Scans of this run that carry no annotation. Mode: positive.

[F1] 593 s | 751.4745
#MZ,Abundance
134.9957,6
184.0747,23
200.9453,8
226.9526,16
270.9737,7
383.2108,6
445.3572,6
495.2614,8
614.5306,10
615.4248,21
615.4985,100
616.4995,45
617.5043,18
618.4150,9
618.5028,6
684.5945,7
685.0839,6
685.2645,9
685.3107,7
685.3878,30
685.4401,88
686.2839,6
686.4167,32
709.3399,9
711.3933,6
712.3906,8
749.5137,10
749.5750,12

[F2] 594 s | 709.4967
#MZ,Abundance
184.0646,4
200.9505,5
325.2091,6
327.2140,5
439.2046,7
447.3426,4
495.1968,4
495.2673,25
496.2517,7
551.2451,3
551.3267,24
552.3248,9
588.5209,3
607.2750,4
607.3926,20
608.3663,4
608.4060,8
609.3843,4
639.4954,4
641.3754,7
641.5048,100
642.5125,62
643.5110,12
644.5002,4
663.4479,14
664.4446,5
707.1058,4
707.5402,4

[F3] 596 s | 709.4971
#MZ,Abundance
170.1543,4
175.0357,4
216.9248,4
226.9233,4
325.1356,5
327.2158,4
330.9868,4
343.1482,4
437.1888,4
439.2069,8
495.1942,5
495.2547,13
496.2647,13
551.2712,8
551.3246,17
552.3300,9
607.3857,16
608.4003,8
609.3988,4
639.4849,15
640.5056,4
641.3305,4
641.3696,4
641.5063,100
642.5142,38
643.5186,7
663.4178,9
707.4796,5

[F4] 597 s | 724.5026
#MZ,Abundance
542.4803,3
543.4902,1
588.5258,13
589.4819,2
589.5294,4
666.4844,2
667.4763,1
685.4305,100
686.4333,37
687.4399,5
703.4389,1

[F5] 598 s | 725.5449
#MZ,Abundance
146.9827,1
542.4834,5
543.4965,2
588.4420,1
588.5315,10
589.4713,1
589.5311,4
590.5333,1
666.4846,3
685.4327,100
686.4334,41
687.4395,8
703.4318,1

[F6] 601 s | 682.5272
#MZ,Abundance
95.0886,5
112.0870,5
135.0034,6
158.9619,5
216.9238,16
218.9187,6
226.9467,9
270.9652,4
310.2328,5
313.2650,4
373.1796,4
495.2623,7
496.2668,6
547.4799,5
551.3271,7
607.4009,5
614.3977,4
614.5359,100
615.3686,5
615.4095,6
615.4999,59
615.5538,48
616.4419,5
616.4938,25
617.4773,4
665.4479,4
679.5282,7
680.5164,8

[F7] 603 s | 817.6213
#MZ,Abundance
107.0834,5
142.9421,4
158.9623,31
184.0729,17
216.9257,10
226.9493,48
270.9776,24
330.0738,5
336.9637,4
391.1506,5
420.8823,5
430.9005,5
522.3809,4
554.0104,4
614.5351,10
615.4679,5
641.5023,8
685.4530,5
815.5919,11
817.6216,100

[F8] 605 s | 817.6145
#MZ,Abundance
115.0640,5
135.0065,7
153.1523,6
158.9650,34
160.0742,5
184.0752,9
185.0770,8
200.9522,5
216.9195,7
226.9017,6
226.9526,47
263.1638,7
270.9706,7
399.2026,5
410.8288,6
482.3682,5
603.4999,5
614.5547,7
686.4451,6
815.4600,8
815.5242,11
815.5781,7
817.6180,100

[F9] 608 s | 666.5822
#MZ,Abundance
135.0035,8
158.9594,12
200.9529,22
226.9535,45
233.0733,7
258.9132,7
260.9583,7
270.9648,5
311.2853,18
312.2817,4
312.3092,5
389.2668,19
390.2804,5
394.8801,4
495.2749,6
601.4166,5
663.5154,11
664.5026,5
666.5764,100

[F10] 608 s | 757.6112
#MZ,Abundance
121.0974,3
135.0050,5
158.9637,11
172.0483,4
176.0668,4
184.0784,19
185.0729,6
200.9431,4
216.9238,22
218.9239,8
226.9167,6
226.9534,26
294.8942,3
318.9189,3
326.1826,3
420.8863,4
688.5826,4
724.5872,4
757.6179,100

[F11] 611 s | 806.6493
#MZ,Abundance
134.9968,7
146.9812,22
147.9858,5
158.9643,35
184.0535,8
184.0765,20
185.0764,6
216.9163,7
226.9534,34
264.2370,8
264.2666,8
270.9829,14
282.2902,6
362.9340,5
598.4916,5
602.5067,6
612.5942,5
619.4742,8
620.4813,11
621.4948,9
627.5167,7
667.5137,7
667.5633,6
668.5045,7
669.5399,13
744.4715,5
803.6326,6
806.6437,100

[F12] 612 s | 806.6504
#MZ,Abundance
134.9998,25
146.9837,66
158.9639,81
167.1394,14
184.0764,74
200.9482,36
216.9320,14
226.9535,100
239.0887,16
264.2489,37
264.2599,41
270.9662,53
284.8831,16
597.4843,28
602.5364,23
603.5382,15
605.5433,13
619.4731,29
620.4528,27
621.4713,19
625.4724,16
667.5431,25
668.5259,21
669.5370,38
803.4453,15
803.5279,16
803.5896,18
804.5468,15

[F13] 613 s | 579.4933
#MZ,Abundance
202.9934,5
210.0601,5
210.1088,14
236.2342,9
238.2559,15
250.2064,9
250.2491,67
252.2631,12
264.2657,100
265.2661,18
268.2600,17
279.2903,6
282.2738,11
283.2841,12
576.4942,6
577.3895,8
577.4626,6
579.4973,87

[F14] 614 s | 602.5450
#MZ,Abundance
109.1061,3
135.0044,5
226.9550,5
270.9836,2
323.2049,3
473.3528,2
600.5127,4
602.5483,100

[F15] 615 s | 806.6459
#MZ,Abundance
134.9987,4
146.9821,13
158.9601,14
184.0755,13
216.9042,3
216.9291,5
226.9507,30
260.9491,4
262.2423,4
264.2582,6
270.9509,3
270.9749,8
303.1964,3
465.2317,3
598.4757,4
602.5458,8
603.5554,3
620.4320,5
620.4825,14
621.4651,8
627.5309,3
667.4975,4
743.4619,4
751.5060,3
803.5256,4
803.5717,5
804.5850,8
806.6501,100

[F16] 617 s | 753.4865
#MZ,Abundance
134.9953,4
146.9911,5
158.9670,3
170.1018,3
184.0436,3
184.0739,17
193.0592,3
226.9399,4
311.8982,3
403.0056,3
459.2763,3
616.4445,3
617.3917,7
617.5095,100
618.5176,39
619.5208,13
620.5506,3
628.5115,3
628.5828,3
683.4282,3
689.1502,3
749.5852,3
750.5898,4
751.5020,3
751.6053,7

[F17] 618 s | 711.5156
#MZ,Abundance
105.0726,4
134.9991,3
158.9575,3
200.9521,5
216.9181,4
226.9461,6
244.9659,4
327.2169,4
433.3078,4
574.5282,4
641.4087,4
643.3444,4
643.5217,100
644.3415,5
644.5261,50
645.4412,3
645.5293,18
707.5232,4

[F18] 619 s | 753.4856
#MZ,Abundance
134.9995,10
137.0107,6
158.9697,8
184.0677,13
200.9468,6
204.1566,5
226.9501,19
293.2021,7
381.2175,7
382.1320,5
533.9834,5
615.4731,5
616.5778,5
617.3430,9
617.4104,9
617.4991,100
618.4539,10
618.5156,58
619.5026,10
628.5504,5
688.5927,5
689.1685,5
709.3801,6
749.5599,6
750.5596,7
751.5620,6

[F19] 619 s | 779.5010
#MZ,Abundance
146.9848,3
158.9648,6
158.9862,2
176.0675,3
184.0105,5
184.0726,100
185.0793,8
226.9480,4
264.2609,3
406.3105,2
411.2012,3
413.2486,5
437.1905,3
571.4632,3
641.5045,4
643.3663,4
643.5255,98
644.5236,39
645.4716,3
645.5459,9
719.4506,2
723.5154,3
775.6318,2
777.6113,3

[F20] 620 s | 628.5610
#MZ,Abundance
127.0822,5
158.9619,5
218.9317,9
226.9456,15
309.0246,6
329.2348,5
347.2053,11
349.2365,5
628.5643,100

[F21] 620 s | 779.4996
#MZ,Abundance
104.1051,2
146.9746,3
158.9669,3
161.1428,2
184.0719,100
185.0760,7
186.0792,5
216.9202,3
226.9548,2
327.1452,2
406.2341,2
413.2563,2
443.3474,2
571.4365,2
593.3387,2
594.4482,3
643.4250,5
643.5278,73
644.5325,27
645.4894,5
645.5424,7
666.4863,3

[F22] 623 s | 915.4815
#MZ,Abundance
158.9644,44
162.0567,4
200.9501,5
226.9499,100
227.9566,9
228.9525,4
250.1839,3
270.9664,5
294.9366,7
308.0956,3
310.2155,3
320.2267,3
336.9180,4
591.4097,3
638.9413,3
644.5414,3
851.6786,3
912.5342,4

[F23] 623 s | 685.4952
#MZ,Abundance
167.0531,6
216.8995,3
216.9270,4
225.0299,3
226.9546,8
239.0824,4
241.0967,3
270.9884,4
285.0068,4
299.0515,5
313.2793,4
339.2810,4
355.0739,5
359.0243,9
360.0231,5
361.0223,3
361.2332,3
418.9947,3
429.0871,7
617.3888,6
617.5096,100
618.4021,4
618.5177,48
619.5109,11
682.5715,3
682.6608,3
683.4319,11
683.5199,3

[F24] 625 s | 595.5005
#MZ,Abundance
132.9870,6
158.9625,7
225.1293,6
256.9008,6
270.2709,6
301.2070,7
311.3014,6
317.2054,100
318.1649,6
318.2025,15
318.2195,19
557.4929,6
593.5106,25

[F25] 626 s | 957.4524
#MZ,Abundance
104.9962,4
135.0026,5
158.9295,8
158.9624,56
216.9279,5
226.9491,100
264.2499,7
270.9822,6
294.9405,22
313.0139,5
329.1718,4
352.8918,4
362.8968,6
604.4515,4
617.5161,10
618.6027,4
628.5417,6
667.4839,5
953.6505,4
955.6299,5
955.7020,5

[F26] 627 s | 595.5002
#MZ,Abundance
120.0033,3
158.9653,6
186.9968,2
200.9493,9
217.0497,3
226.9527,9
252.8718,2
283.2565,3
317.2075,100
318.1385,2
318.2112,17
319.1812,4
593.2935,3
593.3732,3
593.4739,10
593.5190,15
595.4983,8

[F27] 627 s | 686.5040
#MZ,Abundance
158.9680,5
167.0508,5
184.0676,4
216.9229,4
217.0217,4
226.9611,3
237.1349,4
240.0871,4
243.9402,6
266.0504,3
280.8174,4
301.2020,3
327.2362,4
329.1988,6
339.2886,3
359.0107,6
359.0400,4
405.2576,4
429.0051,3
472.2811,4
616.3468,3
617.5109,100
618.4371,6
618.5118,40
619.4952,7
619.5336,6
683.4328,14
684.4258,11

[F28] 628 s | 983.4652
#MZ,Abundance
134.0179,2
135.0038,3
158.9355,4
158.9648,28
159.9689,5
200.9524,3
226.9487,100
227.9587,5
228.9548,3
256.8868,3
270.9636,2
294.9331,6
312.0975,3
362.9300,3
438.9129,3
643.5718,3
644.5361,3
666.4562,3
672.1133,3
721.5728,3
841.8367,3
912.5445,3
979.7430,3
980.7023,3
981.6815,4

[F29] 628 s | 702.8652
#MZ,Abundance
125.0021,1
134.9994,2
143.0130,2
158.9640,14
161.0206,2
162.0459,2
184.0171,2
184.0714,100
185.0738,8
200.9465,2
226.9501,66
227.9469,2
228.9542,2
264.2628,2
294.9323,4
302.9406,2
317.1939,2
329.2584,2
347.2103,2
362.8809,3
362.9156,6
363.1493,1
430.9001,2
601.5302,2
643.5384,2

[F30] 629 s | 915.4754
#MZ,Abundance
134.9989,3
158.9650,31
176.0678,3
226.9521,100
227.9570,3
228.9638,2
234.0107,3
236.9822,3
270.9772,4
294.9354,4
298.0327,3
330.0185,3
336.9222,6
356.0341,3
384.2349,3
420.8931,4
593.4548,2
643.4996,3
644.5332,3
732.4118,2
911.6333,3
911.7396,3
913.6648,3

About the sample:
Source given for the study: animalia
Acquired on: maXis
Preparation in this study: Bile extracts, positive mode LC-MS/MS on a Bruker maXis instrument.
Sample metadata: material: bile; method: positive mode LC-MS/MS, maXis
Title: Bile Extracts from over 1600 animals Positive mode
